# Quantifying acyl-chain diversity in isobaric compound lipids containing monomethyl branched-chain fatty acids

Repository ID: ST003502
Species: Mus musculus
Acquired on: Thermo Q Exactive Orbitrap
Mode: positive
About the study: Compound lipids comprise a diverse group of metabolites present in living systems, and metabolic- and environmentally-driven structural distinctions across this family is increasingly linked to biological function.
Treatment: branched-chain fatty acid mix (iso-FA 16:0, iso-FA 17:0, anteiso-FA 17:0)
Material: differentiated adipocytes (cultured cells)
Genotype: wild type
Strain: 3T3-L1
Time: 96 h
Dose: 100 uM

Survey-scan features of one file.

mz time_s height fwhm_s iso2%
820.7372 936 7.6e5 2 -
848.7682 936 9.1e5 2 -
822.7527 936 9.0e5 2 -
850.7831 936 6.9e5 2 -
824.7672 936 4.7e5 2 -
818.7218 936 4.4e5 2 -
846.7529 936 4.2e5 2 -
836.7676 936 4.2e5 2 -
834.7524 936 3.4e5 2 -
876.7996 936 3.4e5 2 -
693.4532 938 3.3e5 15 -
688.4979 938 8.8e5 14 13
429.2393 942 3.2e6 100 -
430.2427 945 8.9e5 165 -
822.7525 947 7.7e5 1 -
820.7370 947 7.2e5 1 -
848.7686 947 6.4e5 1 -
850.7834 947 6.1e5 1 28
846.7521 947 3.0e5 1 -
415.2715 949 9.2e5 154 -
820.7369 951 1.1e6 2 -
850.7831 951 8.9e5 2 22
824.7663 951 6.0e5 3 -
818.7215 951 5.0e5 1 -
836.7677 951 4.8e5 2 -
312.3252 951 3.2e5 11 -
822.7523 952 1.2e6 2 -
848.7679 952 1.0e6 2 -
876.7993 952 4.7e5 2 -
846.7523 952 4.7e5 2 -
834.7524 952 4.1e5 3 -
808.7364 952 3.5e5 3 -
874.7837 952 3.3e5 2 -
794.7210 952 3.3e5 2 -
822.7528 955 6.1e5 2 -
850.7834 955 4.7e5 2 25
820.7369 955 4.7e5 2 -
822.7526 960 2.7e6 1 -
820.7372 960 2.6e6 1 -
848.7683 960 2.3e6 1 -
850.7834 960 1.9e6 1 22
824.7667 960 1.2e6 1 -
818.7218 960 1.2e6 2 -
846.7528 960 1.0e6 1 -
834.7527 960 1.0e6 1 -
876.7992 960 9.7e5 1 -
836.7679 960 9.5e5 1 -
808.7369 960 8.5e5 2 -
794.7214 960 7.6e5 2 -
806.7220 960 6.4e5 1 -
874.7840 960 5.6e5 1 -
862.7840 960 5.6e5 1 -
792.7059 960 5.4e5 2 -
864.7985 960 4.0e5 2 23
368.4241 960 3.8e5 47 -
832.7376 960 3.5e5 1 -
860.7682 960 3.1e5 2 -
796.7365 960 3.1e5 2 -
821.7403 962 3.0e5 2 -
822.7526 964 1.2e6 2 -
820.7372 964 1.1e6 2 -
848.7684 964 8.9e5 2 -
850.7836 964 8.6e5 2 -
876.7997 964 5.2e5 2 -
846.7533 964 5.0e5 2 -
834.7524 964 4.3e5 2 -
822.7526 966 1.0e6 1 -
820.7373 966 9.4e5 1 -
848.7683 966 8.2e5 1 -
850.7836 966 7.1e5 1 26
824.7674 966 4.9e5 1 -
876.7998 966 4.5e5 1 -
846.7530 966 3.7e5 1 -
818.7217 966 3.4e5 1 -
822.7527 971 1.7e6 1 -
848.7685 971 1.4e6 1 -
850.7836 971 1.3e6 1 27
820.7372 971 1.3e6 1 -
836.7682 971 7.1e5 1 -
876.7993 971 6.4e5 1 -
846.7529 971 6.2e5 1 -
834.7531 971 5.9e5 1 -
818.7219 971 5.6e5 1 -
862.7836 971 3.8e5 3 -
874.7845 971 3.4e5 3 -
822.7524 976 1.1e6 2 -
820.7371 976 1.1e6 2 -
848.7681 976 8.5e5 2 -
850.7836 976 8.4e5 2 -
824.7671 976 5.5e5 2 -
818.7215 976 4.6e5 2 -
834.7523 976 4.2e5 2 -
876.7992 976 4.1e5 2 -
846.7531 976 4.0e5 2 -
836.7677 976 3.9e5 2 -
808.7363 976 3.4e5 2 -
822.7524 979 8.3e5 2 -
849.7716 979 4.1e5 2 -
851.7871 979 3.7e5 1 -
876.7998 979 3.2e5 2 -
